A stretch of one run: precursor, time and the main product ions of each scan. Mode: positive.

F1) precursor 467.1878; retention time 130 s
120.0763 27
121.0285 24
126.0724 13
137.0805 12
139.0400 22
143.0412 12
156.0733 12
160.0635 13
166.0868 15
176.1116 12
199.0537 13
204.9951 12
226.0490 12
235.0792 12
250.9643 13
262.0420 13
263.0342 13
273.2281 16
306.9958 12
331.2115 14
335.1600 17
337.1927 17
355.2089 16
367.1891 12
409.7032 13
429.1938 13
449.1788 15
467.1855 100

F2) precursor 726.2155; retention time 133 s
100.0738 68
100.1108 100
101.1115 14
118.0840 24
126.0894 22
134.0464 15
144.1016 75
145.0470 14
145.1219 18
165.0459 14
171.1198 13
213.0617 15
240.0628 18
242.0800 28
243.0886 17
271.0607 19
287.0608 13
293.0391 13
299.1771 23
300.1595 22
329.0741 20
353.1231 14
379.9284 13
498.1831 13
544.2652 15
582.0774 13
601.6278 13
622.0508 13

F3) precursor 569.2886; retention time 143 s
140.1025 12
150.1250 11
164.1076 31
165.1095 11
177.0539 13
178.1228 15
183.1526 10
194.1189 12
196.1304 23
197.1318 12
212.1339 15
225.1266 13
230.1376 20
230.1723 10
245.1835 14
246.1846 11
277.1926 12
323.1555 10
323.1940 100
324.1948 22
335.1983 11
353.2076 31
354.2169 10
355.2142 12
371.2177 19
372.2269 11
389.2305 37
533.2579 11

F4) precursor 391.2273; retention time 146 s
129.1014 100
130.0849 27
141.1012 38
147.1124 31
157.0958 54
159.0894 17
167.0820 17
168.1153 18
169.0966 24
172.0701 15
173.1286 23
185.0896 23
185.1635 42
186.1219 27
196.1022 17
209.0888 19
212.1413 21
216.0981 17
226.1172 16
244.1301 23
246.1796 19
256.1246 13
284.1199 36
292.1219 14
327.1603 22
337.1605 14
354.1736 15
360.2267 17

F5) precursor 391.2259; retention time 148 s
129.1017 100
130.0853 37
141.1013 37
147.1126 26
157.0967 27
158.0987 13
169.0960 28
173.1287 19
177.0992 15
181.0975 13
185.0900 20
185.1639 32
186.1236 13
210.1157 13
216.0985 33
226.1182 30
238.1141 15
244.1272 33
254.1134 12
256.1277 15
283.1350 12
284.1246 15
309.1544 13
327.1705 16
345.1751 15
354.1759 21
360.2200 22
380.1879 15

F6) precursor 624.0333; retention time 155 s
125.9913 2
301.0703 4
331.9548 3
351.9593 2
393.9701 4
413.9742 2
415.9728 3
455.9846 3
475.9950 5
477.9857 7
540.0061 19
558.0130 5
622.0288 100
624.0299 3

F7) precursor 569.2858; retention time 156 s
105.0630 14
127.0375 18
147.0766 17
164.1142 20
169.0121 14
186.0829 15
196.1339 24
210.1110 18
215.1386 100
228.1319 15
229.1352 19
230.1326 25
245.1859 19
254.1469 18
257.1250 22
258.1318 18
283.1808 21
285.1562 26
292.1269 23
323.1956 77
323.2451 18
324.2067 34
328.2001 35
341.1796 15
354.2167 15
371.2112 19
397.1452 16
429.2225 14

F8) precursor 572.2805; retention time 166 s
110.0718 22
116.0689 14
144.0715 14
156.0760 100
157.0867 13
166.1251 12
199.1516 12
213.0991 14
215.1404 40
217.1164 14
227.0921 17
229.1491 12
230.1126 21
232.1593 13
237.1297 13
254.1462 18
255.1401 33
287.1401 14
315.1317 15
323.1933 19
327.6723 11
360.1614 16
367.1710 19
444.2300 13
489.2079 13
512.7035 11
542.7630 12
572.2750 20

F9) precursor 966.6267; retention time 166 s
100.0742 38
100.1125 22
101.1139 6
109.0641 7
118.0870 19
126.0927 4
127.0346 7
138.0541 5
141.0535 5
143.0709 4
144.1008 100
145.1053 15
155.1160 7
185.1299 6
186.0729 8
204.0866 13
205.0953 6
245.1100 5
299.1698 14
303.0954 6
323.9870 4
329.0764 11
343.1113 7
366.1363 5
726.7393 6
830.0898 4

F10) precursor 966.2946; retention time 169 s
100.0751 37
100.1119 38
101.1142 5
118.0844 17
119.0893 4
126.0892 11
127.0376 5
144.1011 100
145.0442 7
145.1054 11
151.0717 6
155.1187 4
185.1267 7
227.0821 4
262.1278 4
274.0938 5
285.0801 4
299.1694 13
303.0918 8
316.1909 5
329.0757 10
360.1246 4
800.1075 5

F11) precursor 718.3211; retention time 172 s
100.0748 16
100.1113 12
101.0775 5
144.1006 23
145.1058 5
171.0747 8
201.1224 23
202.1257 6
205.0804 9
213.0852 7
214.0797 6
229.1190 19
256.0795 6
298.1396 22
302.1338 100
303.0959 4
303.1358 12
316.1472 5
365.1502 4
399.1839 16
403.1798 14
410.0916 7
411.0871 4
417.1918 4
454.1976 6
490.2202 4
682.2960 8
683.2996 5

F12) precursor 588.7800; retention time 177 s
127.0812 13
143.0814 14
155.0812 15
171.0781 28
173.0929 13
181.1019 13
187.1071 100
200.1453 15
201.0809 14
201.1148 13
209.1268 17
211.1071 18
228.1403 15
229.1243 12
244.1281 13
250.1157 16
263.1400 14
268.1299 41
300.1170 36
341.1452 25
357.1774 31
372.1758 14
389.1569 17
399.1878 14
425.1781 14
454.2284 54
455.2385 22
456.2085 17

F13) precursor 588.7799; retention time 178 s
127.0893 34
143.0806 41
145.0471 25
153.0995 24
155.0798 45
171.0741 53
187.0713 31
187.1092 100
188.1026 36
227.1010 26
228.1021 24
240.1233 28
268.1322 50
277.1410 21
301.1175 24
312.1153 21
325.1453 24
341.1468 56
343.1609 29
357.1757 66
358.1769 25
371.1927 42
389.1713 37
438.1982 29
454.2237 69
456.2017 30
495.2426 31
526.2798 23

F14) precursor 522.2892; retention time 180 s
129.1016 42
139.0944 24
141.1016 30
142.0823 18
157.0947 16
182.0806 16
185.0938 19
185.1330 17
185.1643 100
201.1237 18
213.1587 61
217.1167 29
226.1195 22
230.1513 17
244.1278 32
256.1313 16
283.1413 16
284.1242 30
297.1363 16
323.6688 17
360.1139 18
364.1992 15
371.1565 30
372.6933 18
416.2126 17
461.2632 17
499.2500 15
514.2841 17

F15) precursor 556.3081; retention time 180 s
95.8744 5
129.0996 7
133.0600 11
136.0757 5
169.0964 5
186.1230 10
187.1184 6
192.9979 5
203.1026 6
213.0864 18
214.1168 31
215.1241 5
230.1123 100
231.1167 11
256.1212 5
283.1798 5
286.1332 6
299.2110 12
300.1186 5
311.1696 6
328.2111 5
343.1976 8
344.1990 5
355.7048 5
370.1966 5
387.2039 5
435.4344 5
540.2146 5

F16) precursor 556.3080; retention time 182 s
120.0788 10
126.0568 5
127.0368 5
133.0585 12
136.0765 5
181.0481 7
182.0298 6
186.1241 15
187.1054 8
192.9866 5
212.1071 9
213.0857 20
213.1181 5
214.1183 33
215.1166 11
228.1008 5
230.1127 100
231.1125 20
246.1452 5
268.1231 4
299.2057 9
327.2022 10
328.1989 5
342.1465 4
343.1939 10
380.1840 5
474.2532 5
531.2564 8

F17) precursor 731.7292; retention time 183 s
95.0530 7
100.0745 45
101.0773 8
107.0466 7
114.1276 100
115.1280 12
116.0683 9
118.0842 8
120.0792 8
127.0429 8
138.0564 7
144.1011 71
167.0515 7
168.0636 8
197.0648 6
204.0870 11
240.0618 8
242.0895 11
245.1115 8
274.0916 8
285.1868 7
329.0774 8
346.1801 8
402.1385 7
447.0589 7
454.2238 7
463.2365 7
562.1381 7

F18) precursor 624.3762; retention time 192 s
126.0533 3
195.1115 5
199.1800 3
203.1011 8
289.9416 3
300.1546 22
301.1586 4
311.9466 2
331.9535 4
351.9566 3
393.9704 4
397.2073 32
398.2091 9
399.2126 2
413.9746 4
415.9730 3
455.9826 4
475.9878 3
477.9849 7
540.0065 15
541.0065 2
558.0178 7
622.0286 100

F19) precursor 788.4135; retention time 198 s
157.0622 20
168.0766 23
169.1329 43
186.0862 36
197.1284 58
282.1450 55
284.1584 24
290.9717 20
299.1708 45
316.1840 100
317.1827 20
337.0795 20
351.1529 25
376.0453 46
386.2081 23
404.0370 27
419.1795 20
422.0535 36
428.2248 20
437.2072 28
455.2226 45
456.2042 24
456.2390 20
473.2308 60
474.2438 26
669.3745 20
770.4176 32
788.4130 92

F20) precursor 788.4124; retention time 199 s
126.0554 25
186.0847 26
197.1250 44
204.0911 20
254.1399 21
271.1791 32
274.0929 20
282.1464 21
299.1738 43
316.1855 100
317.1885 20
331.0885 22
376.0458 42
383.1392 24
397.2530 20
403.2135 19
419.1730 19
422.0552 43
423.0637 21
437.2130 25
455.2194 25
456.2040 22
473.2317 24
490.2408 22
498.2672 20
651.3233 21
771.3987 25
788.4084 90

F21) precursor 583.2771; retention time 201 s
102.0562 24
129.0659 33
129.1009 16
133.0975 19
136.0755 100
175.1178 35
187.0726 38
187.1092 18
201.0848 18
201.1315 19
215.1382 17
230.1091 17
235.1096 18
247.1100 29
258.1077 42
269.1201 17
277.1117 26
284.1407 19
287.1304 24
304.1659 21
317.1577 16
329.1438 23
329.1743 16
382.2109 15
471.2728 18
483.0944 16
488.2781 32
489.2815 16

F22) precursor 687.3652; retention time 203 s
132.0069 21
187.1055 45
201.1265 16
203.1014 19
215.1371 40
228.0935 18
234.1196 23
245.1126 15
268.0904 14
281.1603 16
282.1765 20
283.1464 15
299.1729 19
331.1607 22
341.1844 14
342.1467 16
351.1675 18
369.2094 38
370.2209 14
380.0790 16
386.2052 14
387.2219 19
410.1977 18
428.2111 100
468.2803 45
473.2271 16
486.2228 19
687.3683 17

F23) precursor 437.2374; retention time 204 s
98.0626 8
110.0689 22
120.0791 15
129.1008 15
136.0840 12
157.0983 10
164.1173 8
176.1162 9
190.1310 12
191.1146 15
202.1134 8
219.1089 8
220.1075 19
221.1117 7
226.0905 9
227.0958 9
235.1543 16
236.1574 9
237.1367 10
241.1334 8
263.1471 8
273.0748 11
274.0816 9
287.1451 13
295.1820 8
341.1740 8
375.2115 12
437.2343 100

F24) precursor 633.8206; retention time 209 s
110.0694 11
157.1308 6
159.0749 19
178.1370 5
183.1494 6
185.1277 8
187.0703 21
187.1075 100
188.1116 8
211.1446 6
225.0964 6
229.1581 5
235.1163 8
272.1567 10
276.1126 5
280.1616 5
288.1562 7
300.1545 22
312.1254 9
339.1614 7
355.1748 8
365.1579 6
369.1872 6
371.1917 6
372.1881 7
383.1660 9
384.1652 7
509.2227 5

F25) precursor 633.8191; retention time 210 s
110.0701 25
129.1004 20
141.0708 12
143.1174 12
159.0782 37
171.0730 13
171.1093 12
183.1459 25
187.0714 20
187.1085 100
235.1085 17
258.1444 12
263.1086 16
270.1143 16
272.1573 28
276.1688 12
294.1144 14
298.1234 18
300.1591 30
312.1301 15
334.1422 16
341.1696 12
355.1711 18
371.1838 15
383.1653 17
399.2168 12
500.2594 14
593.3071 14

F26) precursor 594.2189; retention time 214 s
105.8571 2
110.0745 3
130.0470 2
130.0856 3
136.0724 4
155.0809 2
215.1425 3
231.1190 2
271.0586 3
279.1339 5
286.1069 100
287.1115 16
288.1087 3
295.0699 3
307.0016 40
307.0645 4
308.0057 4
308.9992 17
310.0010 6
310.9953 3
325.0101 2
325.0713 3
327.0110 3
349.0569 3
355.1768 3
409.0934 2
463.1853 3
594.2150 3

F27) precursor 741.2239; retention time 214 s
126.0539 21
187.1039 17
213.1256 25
227.1024 20
233.1086 18
244.0894 45
271.0610 100
272.0600 31
273.0751 36
285.0206 27
287.0085 22
303.1077 19
315.1016 17
329.0692 22
343.1657 23
404.2379 17
415.2011 21
427.1934 20
433.1115 54
434.1162 25
435.1332 20
455.2259 25
457.2469 21
459.1898 18
536.6913 19
595.1729 22
596.1654 24
699.3171 20

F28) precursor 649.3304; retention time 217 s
120.0816 82
129.1015 43
157.0973 50
169.0970 37
172.0722 77
185.0884 33
189.0963 36
205.0945 33
211.1405 36
214.1165 49
223.1075 74
231.1496 39
256.1720 35
259.1428 34
274.1188 53
319.1371 100
328.1595 56
353.1787 37
370.2083 52
373.1912 43
382.2071 37
410.2063 68
427.2295 39
430.2014 57
458.2055 37
475.2294 32
529.2733 34
649.3347 87

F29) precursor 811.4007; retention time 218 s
126.0541 36
138.0543 12
144.0634 11
150.0535 10
156.0152 9
167.0330 15
168.0369 10
168.0664 14
179.0345 14
183.1461 11
186.0758 26
197.0440 23
204.0854 57
214.0672 12
215.1425 30
230.1094 12
274.0916 100
275.0944 10
285.0180 18
292.1017 18
308.1975 17
331.1622 12
341.2163 10
366.1411 16
393.2879 10
495.1822 10
751.4382 19
752.4375 11

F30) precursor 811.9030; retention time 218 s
121.0286 19
126.0536 39
138.0537 35
144.0645 20
151.0407 15
156.0137 11
167.0328 28
182.0481 14
186.0756 29
204.0855 82
205.0892 15
211.1442 16
215.1398 26
232.0784 11
256.0840 23
274.0901 100
275.0936 19
285.0212 13
292.1033 30
308.1933 16
325.1872 10
366.1396 20
393.2838 11
495.1837 15
522.3261 10
751.4327 20
751.5646 12
752.4415 10

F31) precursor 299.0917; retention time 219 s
110.0721 8
115.0563 6
120.0800 5
135.0772 5
144.1036 6
151.0259 6
157.9981 6
159.0895 6
164.0821 6
178.0373 5
178.1381 5
179.0330 100
180.0365 17
189.1241 6
190.0026 6
193.8247 6
194.0075 5
212.0263 5
213.0468 10
223.1655 6
226.0034 8
234.1066 6
250.0252 7
253.1134 7
254.0311 16
255.0968 10
256.2507 6
280.1584 7

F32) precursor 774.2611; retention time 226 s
159.0792 12
204.0825 12
217.0521 10
231.0554 11
234.1536 10
245.0667 10
268.0743 12
301.1611 11
307.1421 10
315.1467 9
409.0838 13
438.1331 14
465.1763 10
466.1479 100
467.1535 23
468.1532 13
508.7442 10
524.1976 10
560.2964 11
592.3800 27
628.1950 12
672.0378 10
754.4349 89
755.4384 57
756.4490 27
758.3655 14
772.4322 12
774.2693 12

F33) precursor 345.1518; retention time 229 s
97.0341 8
110.0733 7
120.0811 18
121.0986 11
130.0901 8
136.0708 16
138.0504 8
139.9510 8
143.1246 8
156.0761 13
157.1273 7
166.0602 14
168.0756 8
177.0537 11
177.0759 7
183.1113 7
187.1450 11
189.0449 8
211.0760 8
212.0682 7
225.0849 8
229.1538 18
240.1504 8
256.1076 8
265.0791 8
310.1736 7
323.8802 8
345.1513 100

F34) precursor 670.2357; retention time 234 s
97.0286 15
158.9947 21
161.0596 64
201.1230 16
203.0518 100
225.0920 16
259.1650 14
261.1251 14
277.1579 18
305.1508 13
339.1938 16
365.2212 13
367.1924 13
375.1818 26
397.2026 16
409.1992 13
425.1962 60
426.1974 18
427.2036 18
449.1853 22
471.1994 30
493.1872 24
511.1924 14
525.1764 14
543.1904 25
563.1741 15
587.1766 42
629.2524 15

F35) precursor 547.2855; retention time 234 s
45.9428 13
129.1038 20
133.0865 17
136.0742 100
137.0802 17
147.1141 22
153.1013 18
175.0685 15
182.0420 15
183.1481 20
207.1155 21
208.1044 17
215.1400 17
233.1278 21
234.1280 13
244.1655 29
251.0981 25
253.1259 17
261.1282 42
268.1613 17
279.0998 35
347.1310 29
357.7223 14
358.1763 41
399.2312 14
441.1651 15
443.2537 15
454.2980 18

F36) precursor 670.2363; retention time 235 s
136.0769 21
161.0608 40
169.0989 18
173.0851 19
187.0712 21
203.0519 100
205.0406 21
205.0592 17
240.1230 19
245.0728 26
280.1385 30
285.1005 18
286.1721 20
287.1570 19
293.1478 18
345.1498 46
346.1445 19
361.1493 31
375.1802 25
407.1789 25
425.1926 43
427.2047 17
449.1907 18
472.1967 26
493.1775 28
511.1912 23
588.1780 19
629.2490 31

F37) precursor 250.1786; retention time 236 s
102.9891 9
103.0557 9
107.0878 10
109.0570 11
110.0724 10
111.0422 10
113.1298 9
115.9597 12
117.0749 11
130.9007 9
133.1000 10
134.9940 12
148.0410 13
149.0876 10
159.0768 9
164.0158 11
165.1098 12
177.0256 9
181.0710 10
182.0889 14
189.0229 9
192.0472 10
198.0454 11
203.0628 9
212.0156 9
218.0873 9
224.0334 14
250.1794 100

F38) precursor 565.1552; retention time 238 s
120.0804 36
129.1044 19
136.0748 23
155.0776 17
169.0977 20
187.1079 41
199.1773 25
215.1379 18
223.1108 22
261.1153 18
283.0605 33
295.0595 17
298.1390 25
313.0696 100
314.0723 43
323.0939 17
337.0707 31
337.2625 16
343.0751 18
397.0896 51
405.1658 19
415.0990 42
433.1018 47
434.1058 22
521.2996 18
562.3011 18
563.3052 31
565.1514 24

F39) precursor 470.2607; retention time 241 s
95.0150 12
101.0750 11
120.0785 15
133.0677 16
138.0941 14
149.0583 13
159.0920 10
161.0600 53
161.0980 10
183.1099 100
184.1167 13
185.1282 11
185.1597 10
191.0822 17
197.0643 11
197.0920 15
197.1267 20
199.1157 11
211.1117 17
213.0865 14
228.1364 12
229.1488 18
242.1520 20
293.1509 11
325.1382 12
325.1818 12
339.1624 21
425.1936 18

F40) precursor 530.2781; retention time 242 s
101.0690 11
120.0822 6
127.0375 10
127.0849 6
128.1064 8
129.1018 26
145.0511 10
155.0809 9
157.0931 9
159.0963 11
167.0668 7
173.1278 100
174.1303 8
177.0482 6
186.1224 8
187.1379 8
188.0703 19
201.1242 17
202.1251 6
207.1379 9
224.1044 14
225.1001 6
242.1097 8
270.1083 7
281.1997 7
318.1784 7
369.1016 6
370.2048 13

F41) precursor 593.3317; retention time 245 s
102.0551 8
121.0713 11
129.0508 8
130.0556 9
136.0741 15
171.1771 8
207.0638 16
208.1034 9
233.1609 9
237.1214 11
239.1381 12
245.1099 9
255.0844 11
263.1501 10
270.0277 9
271.0591 9
287.0555 100
288.0534 23
299.1396 11
333.1065 11
333.1812 8
338.0660 12
351.0998 9
367.0854 9
382.0976 8
382.1908 8
403.1537 9
449.1113 9

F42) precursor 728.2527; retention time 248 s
105.0671 2
110.0306 2
120.0821 3
129.1022 3
140.0591 3
145.0308 2
183.0288 2
195.1607 3
199.1069 3
265.0691 2
292.0870 2
321.1277 3
342.1162 2
351.1497 2
374.1387 3
398.2215 2
419.0785 2
419.3919 3
419.8846 2
420.0612 2
420.1426 100
421.1475 30
422.1527 6
551.6585 2
554.2012 2
582.1947 3
583.1957 4
728.2480 10

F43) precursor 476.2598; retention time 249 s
120.0793 63
127.0383 19
129.1011 100
131.0802 36
155.1206 25
159.0775 48
173.1258 25
177.0861 28
187.1455 18
191.1137 21
197.1669 19
209.0869 27
226.1161 60
227.1079 24
228.1423 18
231.1480 38
244.1272 69
245.1187 19
258.1578 22
261.1589 19
299.1391 20
303.0480 24
312.1960 19
315.1606 18
333.1860 18
339.2048 28
387.1718 18
391.1954 29

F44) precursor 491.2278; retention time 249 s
95.0513 29
107.0869 43
133.0613 54
149.0921 29
159.1196 35
161.0604 100
171.1145 28
173.1312 41
185.0931 33
187.0730 36
187.1065 38
193.0890 37
203.1373 28
205.1199 32
207.1198 33
211.1468 28
215.1275 29
235.1202 29
245.1144 37
265.1172 29
279.1423 29
311.1943 30
325.1862 29
339.1925 37
349.1757 42
367.1885 32
381.2037 31
455.1980 35

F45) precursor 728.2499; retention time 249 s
133.0654 9
136.0727 10
155.0881 9
170.0577 7
173.0946 8
210.0776 8
229.1502 11
233.1174 8
249.1113 10
260.1117 11
261.1205 10
275.0972 10
292.1353 8
314.1112 8
327.1899 8
345.1522 8
386.1640 11
391.1918 8
409.1880 8
420.1432 100
421.1499 31
422.1508 22
428.2072 11
429.8319 8
443.1289 8
475.0756 10
487.2055 11
716.8331 8

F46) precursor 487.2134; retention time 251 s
115.0439 9
120.0790 18
129.1010 14
136.0791 10
173.1262 12
177.0554 15
189.0745 10
201.1228 12
213.0700 9
226.8384 9
235.1121 10
250.0987 9
251.1326 12
265.1173 11
267.1034 12
337.1677 11
344.2184 9
349.1810 20
351.6672 9
355.1674 14
356.1758 14
364.1424 9
367.1772 11
385.1528 9
391.1602 10
455.2064 9
485.2166 9
487.2181 100

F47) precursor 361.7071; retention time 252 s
83.0999 10
105.0683 12
110.0709 15
120.0805 30
128.1079 16
129.1031 100
130.1053 15
139.0906 14
171.1106 13
173.1262 61
184.1042 15
186.1214 13
209.0868 30
226.1163 40
227.1143 12
228.1442 12
231.1502 13
243.1521 12
244.1292 25
245.1289 11
251.1483 12
258.1611 12
260.2017 11
279.1655 11
304.1609 18
305.1651 15
335.1917 12
344.1855 11

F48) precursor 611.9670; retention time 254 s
101.0685 10
110.0710 34
120.0787 33
129.1019 10
136.0769 25
147.1076 15
153.0186 9
166.0592 10
183.1050 9
193.0955 11
195.0253 7
195.0884 15
200.1048 8
235.1183 24
236.1180 10
237.1213 100
238.1220 23
265.1187 19
303.0853 29
304.0862 9
382.1771 8
403.6902 8
442.8946 8
474.9139 7
497.2010 13
589.3339 10
592.3693 8
610.2863 9

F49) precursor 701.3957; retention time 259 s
120.0807 17
123.0443 9
136.0737 13
156.0726 10
163.0322 11
177.1129 9
182.0755 9
185.1352 11
234.1325 9
238.0695 9
242.1475 9
243.1029 14
245.1262 9
257.0947 10
265.7429 9
283.1842 11
297.1641 9
309.1226 9
315.1681 9
362.9774 9
371.6977 11
390.1252 14
438.3973 9
448.2071 9
457.1900 9
534.2122 9
613.1007 12
701.3932 100

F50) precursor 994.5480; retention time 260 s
126.0561 2
138.0513 2
167.1150 3
173.0873 3
195.1124 4
227.1782 5
282.1479 2
308.1922 2
309.2037 2
346.1177 2
393.2884 3
411.1873 3
415.1011 2
421.2937 4
508.2421 4
509.2426 3
574.2735 6
575.2676 3
637.2830 3
638.2755 3
671.3283 17
672.3302 4
750.3687 3
768.3794 100
769.3807 38
770.3797 10
881.4575 2
994.5527 26

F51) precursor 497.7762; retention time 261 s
102.0527 64
120.0793 29
126.0544 33
129.1011 28
131.0812 35
132.1002 77
155.0811 31
159.0990 36
167.0806 43
185.0906 57
195.0762 29
195.1103 100
197.1271 74
199.1783 86
229.1539 41
243.1347 65
263.0993 33
264.1316 45
282.1438 52
283.1516 28
286.1371 28
296.1234 41
314.1317 35
319.0658 32
322.2022 41
362.1944 29
383.1879 82
411.1888 61

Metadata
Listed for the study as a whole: Homo sapiens, Rattus norvegicus
Instrument: maXis
Preparation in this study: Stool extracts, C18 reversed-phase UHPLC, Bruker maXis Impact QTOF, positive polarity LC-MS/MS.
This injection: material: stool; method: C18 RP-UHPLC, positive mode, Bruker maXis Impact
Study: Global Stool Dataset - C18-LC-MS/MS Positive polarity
